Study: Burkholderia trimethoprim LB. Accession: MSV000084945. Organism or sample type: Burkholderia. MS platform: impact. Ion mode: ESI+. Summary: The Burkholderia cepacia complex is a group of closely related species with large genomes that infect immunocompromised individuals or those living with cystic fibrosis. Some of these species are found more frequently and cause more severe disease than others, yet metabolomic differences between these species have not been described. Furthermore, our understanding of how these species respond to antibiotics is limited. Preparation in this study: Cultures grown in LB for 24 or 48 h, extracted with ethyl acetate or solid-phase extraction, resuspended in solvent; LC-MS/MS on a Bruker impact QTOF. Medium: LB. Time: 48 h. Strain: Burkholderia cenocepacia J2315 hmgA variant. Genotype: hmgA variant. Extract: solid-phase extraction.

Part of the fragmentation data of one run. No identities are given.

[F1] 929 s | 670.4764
83.0516	9
95.0884	6
123.1210	5
140.0722	5
142.0300	100
149.1373	5
163.1514	7
181.0313	22
189.0362	4
191.1855	6
245.1008	5
313.1302	11
369.1933	15
652.4879	61
653.4919	26

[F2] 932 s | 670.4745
82.9917	9
83.0514	25
95.0888	6
109.1042	5
113.0629	5
123.1202	4
125.0040	4
126.0351	3
135.1207	3
137.1367	6
142.0307	100
147.1216	6
149.1369	4
163.1529	8
175.0212	4
181.0317	55
189.0367	13
189.1700	3
191.1852	7
227.0539	13
241.0698	6
245.1005	12
257.0650	3
283.1188	14
313.1299	35
314.1342	6
369.1942	50
370.1982	12
557.2247	6
634.4802	4
652.4897	14
653.4941	5

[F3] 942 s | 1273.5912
581.2589	15
582.2618	4
637.3226	100
638.3266	34
639.3291	7

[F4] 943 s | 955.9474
581.2587	28
582.2621	9
637.3221	100
638.3259	35
639.3297	8

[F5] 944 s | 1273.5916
581.2588	15
582.2628	4
637.3226	100
638.3261	36
639.3303	7

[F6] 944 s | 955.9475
581.2590	29
582.2625	9
637.3223	100
638.3267	40
639.3281	7

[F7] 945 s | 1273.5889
581.2592	15
582.2624	4
637.3231	100
638.3267	33
639.3294	7

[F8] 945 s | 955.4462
581.2581	28
582.2612	9
637.3220	100
638.3264	36
639.3285	7

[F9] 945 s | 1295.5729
637.3226	9
638.3246	4
659.3044	100
660.3074	34
661.3129	6
974.4550	9
974.9561	12
975.4634	7
977.4617	22
977.9637	19
978.4656	9
978.9669	5
1292.6111	19
1293.1115	38
1293.6135	41
1293.9462	7

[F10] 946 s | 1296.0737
637.3230	7
638.3253	3
659.3054	100
660.3083	37
661.3136	8
974.4538	4
974.9586	7
975.4675	6
977.4612	25
977.9632	25
978.4652	15
978.9623	5
1292.6128	14
1293.1140	20
1293.6163	24
1293.9453	7
1294.1221	13
1294.2821	7

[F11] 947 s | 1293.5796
637.3215	9
638.3236	4
659.3047	100
659.8066	6
660.3087	30
661.3124	6
974.4537	4
974.9663	6
975.4778	5
977.4625	26
977.9628	27
978.4649	11
978.9691	4

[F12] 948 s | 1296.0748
637.3222	5
659.3045	100
660.3086	35
661.3120	7
974.9614	4
975.4792	3
977.4608	22
977.9634	26
978.4633	15
978.9655	6
1292.6086	5
1293.1106	10
1293.6156	11
1294.1166	8

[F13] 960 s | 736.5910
112.0306	3
245.1653	30
378.2990	45
378.8007	23
379.3025	7
381.3076	100
382.3116	17
557.4567	34
557.9586	28
558.4597	9

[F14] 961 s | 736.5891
112.0309	6
245.1646	38
378.2991	58
378.8013	26
379.3020	8
381.3075	100
382.3112	18
557.4572	34
557.9595	26
558.4606	10

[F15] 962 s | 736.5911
112.0307	4
245.1649	36
378.2994	57
378.8005	24
379.3025	6
381.3079	100
382.3113	18
557.4576	40
557.9594	28
558.4615	12

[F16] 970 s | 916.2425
378.2990	100
378.8004	52
379.3023	15
557.4569	57
557.9588	39
558.4608	18
558.9619	5
736.6111	4
737.1194	4

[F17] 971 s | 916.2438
378.2990	100
378.8008	52
379.3017	14
379.8029	3
557.4570	50
557.9591	37
558.4598	13
558.9616	4
736.6144	4
737.1167	4

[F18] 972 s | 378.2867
71.0867	10
81.0716	11
85.1030	17
95.0878	20
112.0305	54
121.0369	11
131.0049	100
149.0158	24
223.0548	33
245.1646	14
267.2752	20
323.2343	67
324.2384	17
341.2449	63
341.3141	25
342.2495	14
359.2548	32

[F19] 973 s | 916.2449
378.2991	100
378.8008	46
379.3021	13
379.8040	3
557.4567	45
557.9586	31
558.4603	13
558.9613	4
736.6157	3
737.1174	4

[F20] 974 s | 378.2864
81.0715	10
85.1036	17
95.0882	19
97.1033	10
112.0309	41
112.9946	12
131.0045	100
149.0162	25
223.0545	37
245.1650	20
267.2744	11
323.2355	60
324.2377	15
341.2461	54
341.3116	22
359.2601	28

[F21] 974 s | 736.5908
245.1650	6
378.2991	59
378.8006	28
379.3019	7
381.3074	100
382.3112	20
557.4567	29
557.9584	19
558.4609	8

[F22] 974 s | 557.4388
71.0870	5
85.1032	9
95.0882	5
112.0305	28
121.0362	5
123.1206	3
131.0049	9
197.1330	7
223.0541	24
245.1652	75
254.1703	11
323.2350	19
324.2371	6
341.2457	15
341.3126	5
359.2564	10
378.2989	100
378.8011	49
379.3022	9
415.2838	19
416.2860	4

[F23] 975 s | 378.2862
71.0863	11
85.1029	16
95.0874	22
109.1039	12
112.0305	73
131.0050	100
149.0157	22
223.0543	24
245.1651	30
267.2762	25
323.2346	71
341.2459	53
341.3111	30
342.3149	13
359.2565	31

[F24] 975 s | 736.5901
245.1648	7
378.2986	62
378.8005	29
379.3016	8
381.3070	100
382.3105	19
557.4564	29
557.9579	20
558.4603	8

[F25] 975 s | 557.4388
71.0872	3
85.1033	7
95.0875	5
112.0307	28
131.0045	11
197.1330	10
223.0546	28
245.1645	74
246.1657	4
254.1703	8
323.2335	17
341.2457	16
341.3132	6
342.2477	3
359.2562	7
378.2982	100
378.8000	45
379.3024	15
415.2839	18
416.2899	5

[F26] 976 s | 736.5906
245.1647	7
378.2989	65
378.8005	30
379.3019	8
381.3072	100
382.3109	19
557.4568	22
557.9582	16
558.4604	6

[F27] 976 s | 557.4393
71.0866	4
81.0718	4
83.0869	3
85.1022	4
95.0884	6
109.1035	5
112.0306	37
121.0363	4
131.0050	12
149.0154	4
197.1337	9
208.1456	3
223.0546	27
245.1651	73
246.1682	5
254.1710	9
323.2345	20
324.2362	4
341.2448	15
341.3138	7
359.2557	9
378.2987	100
378.8007	50
379.3013	13
415.2839	21
416.2911	4

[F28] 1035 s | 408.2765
69.0711	8
81.0716	17
83.0873	18
93.0722	7
95.0877	26
97.1030	12
100.0771	9
107.0875	7
109.1036	23
111.1194	7
114.0944	6
121.1033	8
123.1191	13
128.1087	5
142.1264	5
147.1194	6
254.2526	5
301.2955	13
319.3057	55
320.3112	13
336.3330	100
337.3366	22
372.3117	10

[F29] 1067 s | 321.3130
81.0720	51
83.0870	58
95.0871	100
97.1032	49
107.0870	26
109.1035	58
111.1188	35
135.1199	40
303.3107	54

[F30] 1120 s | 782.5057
217.1629	14
219.1778	100
220.1833	10
260.1693	27
261.1717	5
303.1733	9
346.1849	11
